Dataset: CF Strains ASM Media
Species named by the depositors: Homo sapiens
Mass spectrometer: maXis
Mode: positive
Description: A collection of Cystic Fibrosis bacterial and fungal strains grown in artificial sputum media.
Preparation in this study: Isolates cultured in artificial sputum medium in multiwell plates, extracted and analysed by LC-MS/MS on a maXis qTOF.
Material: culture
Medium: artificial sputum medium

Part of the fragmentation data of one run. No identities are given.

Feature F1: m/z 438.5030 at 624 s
133.085 6
184.207 7
186.223 5
198.974 9
246.136 7
250.157 5
291.177 10
293.147 5
296.342 10
311.179 6
349.117 3
351.345 8
413.062 5
422.341 6
422.435 4
433.455 4
436.328 4
436.967 6
438.502 100

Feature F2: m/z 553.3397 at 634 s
197.080 11
207.109 11
249.962 10
254.305 14
267.296 10
296.328 11
299.358 11
388.773 12
421.250 10
423.685 12
441.207 30
441.218 13
446.316 14
497.279 80
497.341 12
498.285 26
499.293 10
508.556 10
518.551 12
549.443 10
550.625 100
551.629 71

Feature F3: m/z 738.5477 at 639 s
86.092 3
95.087 3
115.075 3
118.082 3
164.008 3
165.164 3
171.113 3
184.071 5
264.182 4
313.286 3
314.281 4
388.060 3
448.663 3
599.505 6
615.517 3
619.522 3
640.422 3
697.482 4
735.449 6
735.499 5
736.456 6
738.547 100

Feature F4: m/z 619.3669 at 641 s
95.086 42
207.109 41
223.834 38
264.285 42
331.951 31
378.042 38
386.230 32
406.218 40
469.320 37
503.453 35
540.006 34
558.130 34
560.523 40
563.463 33
573.351 48
581.409 37
604.602 36
604.615 35
616.486 42
617.404 52
617.548 30
619.372 100

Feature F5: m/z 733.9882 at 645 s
99.081 15
101.102 12
115.080 15
117.093 15
118.095 13
157.124 22
177.111 12
184.071 100
185.074 12
206.142 18
235.158 16
242.281 12
264.185 12
322.219 12
349.239 14
377.332 13
587.487 12
614.384 14
615.495 42
616.502 34
730.998 13
731.502 22

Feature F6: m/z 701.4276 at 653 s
80.947 5
87.044 5
133.115 5
140.978 6
184.073 100
185.075 12
264.267 18
266.273 5
296.195 5
362.351 5
473.252 5
531.330 5
557.431 5
563.504 8
564.506 7
605.548 5
641.511 11
643.535 7
645.539 6
698.655 9
699.847 5
701.427 57

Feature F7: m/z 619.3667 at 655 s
116.078 18
180.971 17
193.155 18
237.240 17
263.220 20
264.267 36
274.928 17
326.300 20
353.080 20
355.373 22
362.298 19
372.130 18
405.338 17
415.972 18
477.986 17
540.003 21
594.408 19
603.543 17
616.592 24
617.470 24
617.589 19
619.371 100

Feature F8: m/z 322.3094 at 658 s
97.051 9
98.061 7
110.057 8
111.068 12
124.088 6
138.094 10
194.149 6
198.058 12
220.079 9
236.203 6
237.114 7
239.089 8
250.210 7
253.152 8
264.233 4
284.097 7
320.316 6
322.310 100

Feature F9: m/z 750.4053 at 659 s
145.095 9
177.124 8
184.073 9
185.123 9
240.104 9
261.167 13
276.267 17
365.141 10
434.386 9
517.361 8
590.860 8
605.544 10
606.569 10
610.841 10
619.513 11
620.542 8
648.415 9
693.364 8
709.379 100
710.380 50
711.378 55
712.381 14

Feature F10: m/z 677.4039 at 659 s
115.071 14
150.021 17
275.149 16
303.304 13
321.164 16
339.281 13
357.196 14
381.183 12
390.193 12
417.087 14
426.386 13
439.210 13
445.959 12
447.299 14
482.385 11
495.272 14
496.266 13
529.274 14
577.514 12
620.542 12
675.562 13
677.409 100

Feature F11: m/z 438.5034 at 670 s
95.086 13
160.094 8
187.220 9
242.294 10
243.288 9
258.226 6
261.090 8
264.709 10
325.841 5
351.163 9
384.279 12
401.401 8
422.435 14
436.220 9
436.340 7
436.387 14
436.461 9
438.505 100

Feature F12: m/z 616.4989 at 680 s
87.045 61
117.091 74
157.123 58
262.253 39
264.276 75
283.270 52
314.273 58
350.351 50
363.167 42
386.105 38
402.262 52
412.985 55
447.270 43
485.232 46
506.330 57
509.735 42
545.365 47
561.527 53
573.355 86
596.599 42
613.487 39
616.495 100

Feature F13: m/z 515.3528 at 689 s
111.116 11
117.961 11
128.052 10
177.063 10
224.876 10
228.179 9
268.298 9
283.262 9
287.131 11
298.340 9
318.388 15
321.121 12
336.805 12
370.792 11
401.815 9
411.270 11
412.274 14
463.200 12
469.316 10
471.286 13
512.503 10
515.356 100

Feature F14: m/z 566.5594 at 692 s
80.946 14
95.072 13
123.118 13
132.987 14
167.826 14
191.171 13
229.970 13
252.896 13
264.269 100
281.295 13
282.285 48
282.321 13
283.283 15
299.306 14
310.311 20
324.267 14
328.354 12
480.031 13
495.320 13
520.586 20
564.220 12
564.522 40

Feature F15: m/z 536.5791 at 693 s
149.051 12
204.068 12
221.086 10
225.040 10
235.949 12
254.290 18
275.918 17
282.281 18
282.315 16
283.269 15
283.289 16
284.289 23
284.325 11
299.058 12
300.318 10
309.271 12
394.430 11
409.792 10
469.379 11
525.236 11
534.563 15
536.577 100

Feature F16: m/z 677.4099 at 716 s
163.010 11
239.166 12
265.194 9
272.118 14
280.264 10
292.301 10
302.973 13
354.246 9
382.392 10
481.290 10
509.246 12
519.462 14
565.476 15
573.998 10
574.150 11
603.773 13
616.524 11
623.459 12
634.361 13
675.418 12
675.557 10
677.402 100

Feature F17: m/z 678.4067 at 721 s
82.943 36
101.070 36
257.214 36
261.173 36
264.263 48
279.044 39
282.291 38
292.304 36
293.301 33
307.212 37
391.243 42
418.254 46
531.382 32
563.521 33
573.355 45
574.536 32
577.241 31
607.393 53
664.203 38
674.045 40
675.938 33
678.408 100

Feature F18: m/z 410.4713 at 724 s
133.099 10
203.053 13
215.115 6
270.317 8
285.194 12
301.152 6
344.224 10
357.156 8
359.406 17
371.149 5
378.399 11
392.321 13
410.469 100

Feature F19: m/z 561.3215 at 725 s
158.975 12
242.288 16
242.892 11
245.105 8
249.159 8
256.256 9
282.278 9
293.090 10
305.258 9
310.307 10
390.112 11
401.203 10
483.583 9
515.314 15
522.607 10
558.564 9
558.695 9
559.263 9
559.381 36
559.465 10
559.518 33
561.325 100

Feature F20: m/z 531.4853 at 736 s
116.990 13
143.031 9
143.069 14
196.105 10
207.198 10
217.087 14
237.074 10
239.148 13
262.253 9
266.844 10
268.302 14
280.304 12
316.797 12
324.317 10
329.042 11
404.957 9
494.541 9
528.548 10
529.165 10
529.559 13
529.906 10
531.483 100

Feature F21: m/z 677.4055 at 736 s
80.951 20
101.096 19
206.889 13
240.237 14
277.230 15
288.983 16
292.302 13
308.213 14
309.219 13
369.359 15
379.304 15
395.319 14
413.312 14
522.574 16
523.469 13
568.339 22
615.562 18
631.415 16
632.396 13
633.284 18
674.651 17
677.410 100

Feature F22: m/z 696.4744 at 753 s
96.864 15
158.967 12
203.126 12
266.981 14
270.978 12
324.360 10
353.913 14
438.007 15
438.311 10
550.488 11
559.508 12
560.502 100
561.500 71
561.628 16
562.501 14
579.540 11
592.392 12
629.505 13
691.444 12
693.426 11
693.468 12
694.622 31

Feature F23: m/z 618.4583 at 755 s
80.960 11
133.024 13
203.135 15
266.195 19
285.157 13
286.872 15
293.188 13
332.288 14
343.218 11
350.962 15
560.500 100
560.587 12
561.500 65
562.511 43
564.139 12
573.363 19
574.374 14
578.689 12
602.582 16
615.580 24
615.671 15
616.586 19

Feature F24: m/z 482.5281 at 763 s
102.089 21
107.968 16
185.131 17
201.162 16
226.250 17
254.283 43
255.279 16
256.304 15
257.265 19
259.114 19
270.322 19
282.317 16
285.120 19
310.342 17
324.364 22
354.276 16
397.297 16
408.268 17
422.463 17
464.523 17
480.551 82
482.528 100

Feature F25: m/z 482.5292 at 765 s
128.144 12
132.097 9
226.253 12
228.272 10
229.234 8
236.989 9
254.283 25
255.282 9
270.850 9
281.050 9
282.315 15
284.811 9
286.313 9
352.393 10
354.437 9
413.130 9
436.486 10
464.512 15
466.513 8
480.456 12
480.547 100
482.529 56

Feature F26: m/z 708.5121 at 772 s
185.115 5
365.138 6
439.204 7
495.267 76
495.337 6
496.264 29
497.272 9
551.328 92
552.329 59
553.336 15
591.491 9
591.527 13
593.480 5
607.391 100
607.503 7
608.393 41
608.501 6
609.398 11
639.492 7
663.455 77
664.458 36
665.462 12

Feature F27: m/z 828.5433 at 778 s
118.119 8
120.080 8
124.087 17
148.092 9
162.085 9
164.065 8
165.112 40
166.097 100
167.131 12
168.137 10
170.142 9
184.072 8
260.162 8
262.250 8
282.276 9
592.499 8
593.520 9
608.392 8
663.435 8
685.455 10
686.435 14
760.491 9

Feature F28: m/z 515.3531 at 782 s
117.963 16
184.977 12
185.892 11
245.840 9
256.255 8
258.261 9
279.273 10
283.170 10
283.265 11
284.262 10
334.295 10
335.768 9
346.204 13
444.965 11
469.317 10
471.285 13
505.257 10
512.517 13
513.444 15
513.511 12
513.579 11
515.353 100

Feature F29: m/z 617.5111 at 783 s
101.096 14
135.000 10
178.904 10
184.899 12
226.968 14
242.281 11
256.268 12
275.149 13
284.292 11
391.695 13
394.347 11
415.226 10
455.990 10
457.983 12
490.351 11
502.459 11
553.309 10
558.568 13
615.342 10
615.577 100
615.656 10
617.512 25

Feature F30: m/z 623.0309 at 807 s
125.996 29
136.048 23
157.070 24
167.999 22
210.876 22
264.262 25
269.925 23
289.940 25
329.168 23
331.798 21
331.889 21
351.954 31
371.956 22
393.972 23
394.975 24
415.976 40
476.004 23
477.985 71
540.004 57
558.005 31
616.538 22
623.032 100

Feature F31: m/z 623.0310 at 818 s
151.982 17
171.951 17
180.885 17
269.931 17
291.941 20
360.253 19
388.824 18
393.976 17
395.967 18
411.979 22
415.970 20
455.981 21
458.956 22
475.997 25
478.001 33
478.972 26
519.998 26
539.826 18
540.007 83
558.014 35
619.310 20
623.034 100

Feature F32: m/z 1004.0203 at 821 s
339.893 12
358.896 14
401.058 11
449.142 14
463.837 11
502.004 15
553.135 13
771.546 13
804.286 14
811.575 12
823.437 14
857.318 14
864.884 12
880.905 12
913.269 11
922.009 14
940.812 12
943.987 100
944.098 23
944.992 29
946.008 21
982.630 13
